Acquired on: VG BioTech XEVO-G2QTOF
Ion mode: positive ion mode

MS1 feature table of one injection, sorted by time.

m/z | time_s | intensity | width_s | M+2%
579.198 | 334 | 4.7e2 | 1 | -
1153.360 | 334 | 8.3e2 | 1 | -
1170.332 | 334 | 6.0e2 | 1 | -
628.158 | 334 | 4.0e2 | 1 | -
163.042 | 334 | 3.6e2 | 1 | -
510.188 | 334 | 1.1e3 | 2 | -
568.223 | 334 | 6.8e2 | 1 | -
568.208 | 334 | 7.1e2 | 1 | -
565.216 | 334 | 7.7e2 | 3 | -
1170.358 | 334 | 6.4e2 | 1 | -
499.201 | 334 | 7.3e2 | 1 | -
608.150 | 334 | 5.3e2 | 1 | -
579.188 | 335 | 4.0e2 | 1 | -
548.207 | 335 | 7.4e2 | 2 | -
763.138 | 335 | 4.5e2 | 2 | -
608.161 | 335 | 4.1e2 | 2 | -
672.213 | 335 | 3.6e2 | 2 | -
1151.335 | 335 | 8.1e2 | 1 | -
1153.342 | 335 | 4.6e2 | 1 | -
763.129 | 335 | 4.6e2 | 3 | -
1151.359 | 336 | 7.3e2 | 1 | -
627.177 | 336 | 5.9e2 | 2 | -
627.158 | 336 | 5.9e2 | 1 | -
530.210 | 336 | 3.7e2 | 1 | -
125.096 | 336 | 3.8e2 | 3 | -
583.230 | 336 | 1.0e3 | 1 | -
583.219 | 336 | 7.4e2 | 2 | -
627.151 | 336 | 3.6e2 | 1 | -
547.216 | 336 | 4.8e2 | 1 | -
499.200 | 337 | 4.9e2 | 1 | -
675.245 | 337 | 5.3e2 | 1 | -
626.186 | 337 | 4.5e2 | 1 | -
511.203 | 337 | 3.7e2 | 2 | -
579.189 | 337 | 8.1e2 | 3 | 22
627.167 | 337 | 4.0e2 | 1 | -
186.958 | 338 | 4.3e2 | 1 | -
565.205 | 338 | 5.1e2 | 1 | -
509.184 | 338 | 5.8e2 | 1 | -
589.286 | 338 | 4.3e2 | 1 | -
626.150 | 338 | 3.9e2 | 1 | -
158.962 | 339 | 1.1e3 | 4 | -
110.020 | 339 | 4.3e2 | 4 | -
1289.503 | 339 | 3.8e2 | 2 | -
1289.837 | 339 | 6.4e2 | 2 | -
153.128 | 339 | 3.6e2 | 2 | -
139.110 | 339 | 3.8e2 | 1 | -
1290.167 | 340 | 4.7e2 | 2 | -
130.967 | 340 | 4.2e2 | 3 | -
1290.509 | 340 | 4.1e2 | 1 | -
647.272 | 340 | 3.6e2 | 1 | -
590.268 | 340 | 4.6e2 | 1 | -
112.016 | 340 | 5.2e2 | 1 | -
625.152 | 341 | 6.2e2 | 2 | -
463.174 | 341 | 5.8e2 | 1 | -
545.226 | 342 | 4.1e2 | 1 | -
279.643 | 342 | 3.8e2 | 1 | -
621.176 | 342 | 3.7e2 | 1 | -
638.337 | 342 | 3.8e2 | 2 | -
492.174 | 342 | 5.7e2 | 1 | -
158.004 | 342 | 5.0e2 | 1 | -
158.961 | 342 | 9.7e2 | 7 | -
638.322 | 342 | 5.5e2 | 2 | -
544.222 | 342 | 9.6e2 | 4 | -
463.181 | 342 | 5.3e2 | 1 | -
621.161 | 342 | 4.2e2 | 3 | -
618.322 | 343 | 5.7e2 | 1 | -
528.177 | 343 | 5.0e2 | 2 | -
567.231 | 343 | 4.6e2 | 3 | -
549.225 | 343 | 6.0e2 | 2 | -
169.087 | 343 | 7.3e2 | 6 | -
595.193 | 343 | 5.9e2 | 3 | -
512.203 | 343 | 3.6e2 | 2 | -
279.648 | 343 | 3.5e2 | 3 | -
625.172 | 343 | 3.5e2 | 2 | -
549.207 | 343 | 4.7e2 | 2 | -
158.005 | 343 | 4.1e2 | 2 | -
595.180 | 345 | 4.6e2 | 2 | -
153.129 | 345 | 3.6e2 | 1 | -
110.020 | 345 | 4.0e2 | 5 | -
169.976 | 345 | 3.5e2 | 4 | -
125.095 | 345 | 3.9e2 | 1 | -
549.216 | 345 | 3.8e2 | 1 | -
395.338 | 345 | 5.8e2 | 1 | -
595.190 | 346 | 3.7e2 | 1 | -
504.213 | 346 | 8.0e2 | 2 | -
158.002 | 346 | 5.1e2 | 6 | -
418.366 | 346 | 3.6e2 | 0 | -
548.201 | 346 | 3.9e2 | 1 | -
112.018 | 346 | 5.8e2 | 11 | -
547.201 | 346 | 6.7e2 | 1 | -
130.007 | 347 | 3.9e2 | 1 | -
606.238 | 347 | 3.8e2 | 1 | -
614.220 | 347 | 4.2e2 | 3 | -
599.190 | 347 | 6.5e2 | 3 | -
691.240 | 347 | 4.0e2 | 1 | -
567.222 | 347 | 3.7e2 | 1 | -
579.185 | 347 | 4.3e2 | 3 | -
690.216 | 347 | 8.7e2 | 1 | -
599.212 | 347 | 6.9e2 | 3 | -
614.242 | 348 | 4.0e2 | 1 | -
169.081 | 348 | 6.1e2 | 1 | -
169.087 | 348 | 5.7e2 | 2 | -
158.003 | 349 | 4.8e2 | 1 | -
649.391 | 349 | 4.2e2 | 1 | -
503.216 | 349 | 3.5e2 | 1 | -
527.189 | 349 | 4.1e2 | 2 | -
599.196 | 350 | 6.4e2 | 1 | -
511.187 | 350 | 8.0e2 | 1 | -
650.206 | 350 | 3.8e2 | 1 | -
547.193 | 350 | 3.5e2 | 1 | -
158.966 | 350 | 3.6e2 | 1 | -
648.294 | 350 | 6.8e2 | 2 | -
749.140 | 350 | 3.9e2 | 1 | -
612.169 | 350 | 6.8e2 | 1 | -
163.037 | 350 | 4.0e2 | 1 | -
612.153 | 351 | 5.9e2 | 1 | -
567.224 | 351 | 3.9e2 | 2 | -
153.132 | 351 | 3.7e2 | 0 | -
485.222 | 351 | 3.8e2 | 1 | -
531.206 | 351 | 8.4e2 | 4 | -
509.176 | 351 | 4.5e2 | 1 | -
509.183 | 351 | 4.0e2 | 1 | -
547.204 | 352 | 4.3e2 | 1 | -
1021.381 | 352 | 8.9e2 | 0 | -
485.194 | 352 | 5.1e2 | 1 | -
513.202 | 352 | 4.8e2 | 2 | -
530.225 | 352 | 5.3e2 | 1 | -
639.196 | 352 | 4.6e2 | 2 | -
513.194 | 352 | 3.5e2 | 2 | -
1022.391 | 352 | 7.3e2 | 1 | -
531.218 | 352 | 5.6e2 | 1 | -
612.259 | 352 | 4.6e2 | 1 | -
591.148 | 352 | 5.5e2 | 1 | -
1022.408 | 353 | 4.2e2 | 1 | -
493.190 | 353 | 5.0e2 | 1 | -
748.145 | 353 | 3.5e2 | 1 | -
1021.381 | 353 | 9.3e2 | 3 | -
1039.396 | 353 | 8.7e2 | 2 | -
652.196 | 353 | 4.0e2 | 1 | -
1140.344 | 353 | 7.2e2 | 2 | -
1217.359 | 353 | 4.8e2 | 1 | -
509.183 | 353 | 4.2e2 | 1 | -
539.206 | 353 | 4.1e2 | 1 | -
749.138 | 353 | 4.0e2 | 3 | -
1040.406 | 353 | 5.6e2 | 1 | -
1218.335 | 353 | 7.8e2 | 3 | -
563.193 | 353 | 7.3e2 | 3 | -
643.384 | 353 | 6.0e2 | 2 | -
1219.336 | 354 | 4.8e2 | 1 | -
651.194 | 354 | 1.0e3 | 4 | -
539.210 | 354 | 5.7e2 | 1 | -
1140.404 | 354 | 3.6e2 | 1 | -
459.164 | 354 | 6.8e2 | 4 | -
1140.376 | 354 | 8.5e2 | 2 | -
632.294 | 354 | 3.9e2 | 1 | -
651.201 | 355 | 7.4e2 | 2 | -
1039.402 | 355 | 5.4e2 | 0 | -
1021.394 | 355 | 6.8e2 | 1 | -
651.181 | 355 | 4.2e2 | 1 | -
530.228 | 355 | 3.8e2 | 1 | -
549.209 | 355 | 3.6e2 | 1 | -
747.142 | 355 | 8.0e2 | 2 | -
469.257 | 355 | 7.1e2 | 2 | -
749.137 | 355 | 5.0e2 | 1 | -
543.277 | 355 | 4.0e2 | 2 | -
632.287 | 355 | 4.0e2 | 2 | -
531.210 | 355 | 7.5e2 | 2 | -
745.137 | 355 | 4.0e2 | 2 | -
525.270 | 355 | 3.6e2 | 1 | -
493.192 | 356 | 4.0e2 | 2 | -
612.153 | 356 | 4.7e2 | 1 | -
1120.352 | 356 | 7.4e2 | 0 | -
163.038 | 356 | 3.7e2 | 1 | -
277.219 | 356 | 4.1e2 | 1 | -
1139.400 | 356 | 5.3e2 | 1 | -
643.384 | 356 | 9.7e2 | 2 | -
891.441 | 356 | 3.8e2 | 0 | -
690.221 | 356 | 4.3e2 | 1 | -
567.243 | 356 | 6.7e2 | 1 | -
1139.364 | 356 | 9.4e2 | 0 | -
661.394 | 356 | 4.6e2 | 3 | -
651.193 | 357 | 6.1e2 | 1 | -
643.400 | 357 | 5.3e2 | 1 | -
909.447 | 357 | 7.5e2 | 2 | -
163.038 | 357 | 4.5e2 | 1 | -
891.446 | 357 | 3.5e2 | 1 | -
909.458 | 357 | 5.2e2 | 1 | -
747.135 | 358 | 5.7e2 | 2 | -
163.039 | 358 | 4.7e2 | 3 | -
662.264 | 359 | 7.0e2 | 2 | -
158.003 | 359 | 4.9e2 | 3 | -
564.207 | 360 | 6.5e2 | 1 | -
110.019 | 360 | 3.8e2 | 3 | -
611.170 | 361 | 3.6e2 | 1 | -
184.985 | 361 | 3.6e2 | 2 | -
628.261 | 361 | 3.8e2 | 1 | -
566.160 | 361 | 4.4e2 | 1 | -
169.977 | 362 | 3.9e2 | 2 | -
611.266 | 362 | 3.5e2 | 1 | -
1070.390 | 362 | 5.0e2 | 1 | -
303.568 | 362 | 5.6e2 | 2 | -
526.205 | 362 | 4.1e2 | 1 | -
493.179 | 362 | 4.3e2 | 1 | -
572.250 | 362 | 8.1e2 | 3 | -
158.004 | 362 | 4.2e2 | 1 | -
564.188 | 362 | 4.1e2 | 1 | -
1071.415 | 362 | 3.6e2 | 1 | -
128.948 | 363 | 3.6e2 | 1 | -
572.262 | 363 | 4.8e2 | 1 | -
564.199 | 363 | 6.4e2 | 1 | -
130.966 | 363 | 3.5e2 | 1 | -
545.225 | 364 | 3.6e2 | 1 | -
110.020 | 364 | 4.5e2 | 1 | -
158.961 | 365 | 9.9e2 | 11 | -
483.206 | 365 | 3.6e2 | 2 | -
622.199 | 365 | 5.8e2 | 1 | -
609.173 | 365 | 5.6e2 | 1 | -
624.201 | 366 | 9.4e2 | 4 | -
609.161 | 366 | 5.7e2 | 1 | -
563.206 | 366 | 4.6e2 | 1 | -
163.039 | 366 | 3.6e2 | 2 | -
624.188 | 366 | 4.4e2 | 1 | -
110.018 | 367 | 5.2e2 | 1 | -
509.189 | 367 | 4.9e2 | 1 | -
622.200 | 367 | 5.9e2 | 2 | -
169.978 | 367 | 3.6e2 | 2 | -
622.208 | 368 | 4.6e2 | 2 | -
509.177 | 368 | 4.3e2 | 1 | -
213.142 | 368 | 4.1e2 | 1 | -
191.164 | 368 | 4.5e2 | 4 | -
593.214 | 368 | 3.7e2 | 1 | -
163.040 | 369 | 3.9e2 | 4 | -
158.002 | 369 | 6.2e2 | 3 | -
169.976 | 369 | 3.7e2 | 1 | -
158.961 | 369 | 9.7e2 | 9 | -
226.179 | 370 | 4.7e2 | 1 | -
634.305 | 371 | 3.9e2 | 1 | -
226.174 | 371 | 4.0e2 | 1 | -
623.209 | 372 | 3.7e2 | 1 | -
226.181 | 372 | 7.3e2 | 3 | -
512.200 | 372 | 4.7e2 | 1 | -
169.976 | 372 | 3.9e2 | 2 | -
546.239 | 372 | 3.7e2 | 1 | -
493.186 | 373 | 3.9e2 | 2 | -
639.167 | 374 | 6.3e2 | 1 | -
674.222 | 374 | 7.2e2 | 1 | -
674.212 | 376 | 7.7e2 | 3 | -
675.230 | 376 | 6.4e2 | 3 | -
158.002 | 377 | 6.0e2 | 7 | -
674.237 | 377 | 5.0e2 | 1 | -
163.038 | 377 | 3.6e2 | 5 | -
158.961 | 377 | 8.6e2 | 10 | -
157.999 | 378 | 3.5e2 | 1 | -
423.286 | 378 | 3.9e2 | 1 | -
572.256 | 379 | 5.5e2 | 1 | -
169.980 | 379 | 3.8e2 | 1 | -
565.141 | 379 | 5.3e2 | 1 | -
423.291 | 379 | 4.4e2 | 1 | -
526.201 | 379 | 3.7e2 | 0 | -
169.977 | 379 | 4.5e2 | 2 | -
1070.401 | 379 | 5.2e2 | 1 | -
511.188 | 380 | 6.8e2 | 1 | -
707.376 | 380 | 6.7e2 | 1 | -
572.242 | 380 | 5.5e2 | 3 | -
566.153 | 380 | 4.7e2 | 2 | -
511.180 | 380 | 6.5e2 | 2 | -
708.372 | 380 | 3.8e2 | 1 | -
1070.416 | 380 | 4.6e2 | 1 | -
157.999 | 380 | 3.9e2 | 1 | -
130.966 | 380 | 3.7e2 | 2 | -
545.208 | 381 | 4.6e2 | 2 | -
110.020 | 382 | 4.2e2 | 2 | -
565.140 | 382 | 5.4e2 | 1 | -
153.128 | 383 | 5.0e2 | 3 | -
593.204 | 383 | 4.9e2 | 2 | -
579.196 | 383 | 3.8e2 | 2 | -
579.186 | 383 | 4.4e2 | 1 | -
158.002 | 383 | 6.1e2 | 5 | -
110.021 | 383 | 3.8e2 | 1 | -
466.228 | 384 | 5.5e2 | 4 | -
509.184 | 384 | 7.0e2 | 1 | -
112.017 | 385 | 9.1e2 | 7 | -
565.207 | 385 | 4.6e2 | 1 | -
466.236 | 385 | 4.4e2 | 1 | -
674.228 | 386 | 4.5e2 | 1 | -
565.206 | 386 | 7.0e2 | 1 | -
163.039 | 387 | 3.7e2 | 3 | -
184.985 | 387 | 3.7e2 | 3 | -
158.957 | 387 | 6.8e2 | 1 | -
157.999 | 387 | 3.6e2 | 1 | -
153.127 | 387 | 3.9e2 | 2 | -
536.237 | 387 | 5.0e2 | 1 | -
691.362 | 388 | 7.5e2 | 3 | -
554.248 | 388 | 5.7e2 | 3 | -
110.019 | 388 | 4.3e2 | 3 | -
710.380 | 388 | 4.2e2 | 2 | -
158.961 | 388 | 9.2e2 | 9 | -
425.301 | 388 | 5.4e2 | 1 | -
158.002 | 388 | 3.6e2 | 1 | -
710.403 | 388 | 3.5e2 | 1 | -
536.234 | 389 | 5.6e2 | 1 | -
710.392 | 389 | 4.4e2 | 1 | -
407.293 | 389 | 6.0e2 | 2 | -
153.128 | 389 | 4.5e2 | 1 | -
443.313 | 389 | 4.5e2 | 3 | -
710.385 | 390 | 5.3e2 | 1 | -
163.037 | 391 | 3.7e2 | 3 | -
158.002 | 392 | 5.2e2 | 7 | -
565.216 | 392 | 4.8e2 | 1 | 23
169.977 | 392 | 3.6e2 | 3 | -
163.038 | 395 | 3.8e2 | 2 | -
184.983 | 395 | 3.8e2 | 3 | -
549.163 | 396 | 5.6e2 | 1 | -
495.187 | 396 | 7.5e2 | 1 | -
528.226 | 396 | 1.0e3 | 1 | -
169.978 | 396 | 3.9e2 | 2 | -
325.089 | 397 | 7.7e2 | 2 | -
449.194 | 397 | 7.3e2 | 2 | -
326.085 | 397 | 5.1e2 | 1 | -
333.587 | 397 | 3.7e2 | 2 | -
568.210 | 398 | 4.1e2 | 1 | -
316.109 | 398 | 4.1e2 | 1 | -
535.244 | 398 | 3.9e2 | 1 | -
139.988 | 398 | 3.7e2 | 2 | -
158.001 | 398 | 3.6e2 | 2 | -
495.201 | 398 | 9.2e2 | 1 | -
544.214 | 398 | 5.8e2 | 2 | -
449.201 | 398 | 7.0e2 | 2 | -
535.234 | 399 | 7.5e2 | 3 | -
325.085 | 399 | 5.5e2 | 1 | -
565.148 | 399 | 6.7e2 | 2 | -
512.196 | 399 | 4.2e2 | 1 | -
158.004 | 399 | 6.0e2 | 1 | -
334.084 | 399 | 5.4e2 | 3 | -
449.193 | 399 | 4.7e2 | 1 | -
509.176 | 400 | 9.1e2 | 1 | -
535.241 | 400 | 6.7e2 | 1 | -
163.040 | 400 | 3.7e2 | 1 | -
493.172 | 402 | 3.6e2 | 1 | -
184.985 | 403 | 3.9e2 | 5 | -
527.188 | 403 | 6.0e2 | 2 | -
163.039 | 403 | 3.9e2 | 2 | -
527.171 | 403 | 3.7e2 | 1 | -
163.041 | 404 | 3.8e2 | 1 | -
558.254 | 405 | 4.1e2 | 3 | -
163.037 | 405 | 4.0e2 | 2 | -
184.985 | 407 | 3.7e2 | 3 | -
158.961 | 408 | 7.9e2 | 10 | -
158.003 | 409 | 5.6e2 | 3 | -
169.977 | 409 | 3.5e2 | 3 | -
158.965 | 409 | 4.6e2 | 1 | -
112.014 | 409 | 4.5e2 | 1 | -
139.988 | 409 | 4.0e2 | 1 | -
519.204 | 411 | 9.1e2 | 2 | -
565.210 | 411 | 8.0e2 | 3 | -
565.221 | 411 | 6.4e2 | 1 | -
184.984 | 412 | 4.4e2 | 1 | -
111.521 | 412 | 4.0e2 | 2 | -
110.020 | 413 | 4.1e2 | 2 | -
469.255 | 413 | 3.7e2 | 1 | -
630.256 | 413 | 5.0e2 | 1 | -
283.167 | 413 | 3.6e2 | 2 | -
228.196 | 413 | 3.6e2 | 1 | -
169.088 | 414 | 3.7e2 | 1 | -
631.272 | 414 | 3.5e2 | 2 | -
671.348 | 414 | 5.1e2 | 2 | 20
671.335 | 415 | 5.2e2 | 3 | -
630.275 | 415 | 1.1e3 | 3 | -
689.350 | 415 | 3.8e2 | 2 | -
90.505 | 416 | 3.7e2 | 1 | -
533.221 | 417 | 3.7e2 | 1 | -
158.153 | 418 | 4.1e2 | 2 | -
163.038 | 419 | 4.1e2 | 3 | -
184.984 | 420 | 5.2e2 | 2 | -
139.988 | 420 | 4.1e2 | 1 | -
158.002 | 420 | 5.7e2 | 3 | -
169.977 | 420 | 4.1e2 | 1 | -
90.505 | 423 | 3.7e2 | 1 | -
111.521 | 423 | 4.0e2 | 2 | -
90.506 | 427 | 4.1e2 | 2 | -
158.961 | 428 | 7.7e2 | 9 | -
158.003 | 432 | 4.9e2 | 2 | -
184.985 | 432 | 4.2e2 | 3 | -
110.019 | 432 | 4.4e2 | 4 | -
158.004 | 433 | 4.3e2 | 1 | -
158.004 | 435 | 6.1e2 | 2 | -
139.988 | 436 | 4.1e2 | 3 | -
158.960 | 436 | 6.7e2 | 2 | -
110.020 | 438 | 3.6e2 | 4 | -
163.039 | 440 | 5.0e2 | 2 | -
158.003 | 440 | 5.5e2 | 6 | -
184.986 | 441 | 4.9e2 | 4 | -
90.507 | 441 | 3.7e2 | 1 | -
158.961 | 444 | 7.1e2 | 3 | -
184.983 | 444 | 4.2e2 | 1 | -
110.021 | 447 | 4.5e2 | 1 | -
245.079 | 447 | 4.5e2 | 3 | -
223.095 | 447 | 4.6e2 | 2 | -
178.058 | 447 | 7.8e2 | 4 | -
184.985 | 447 | 4.5e2 | 5 | -
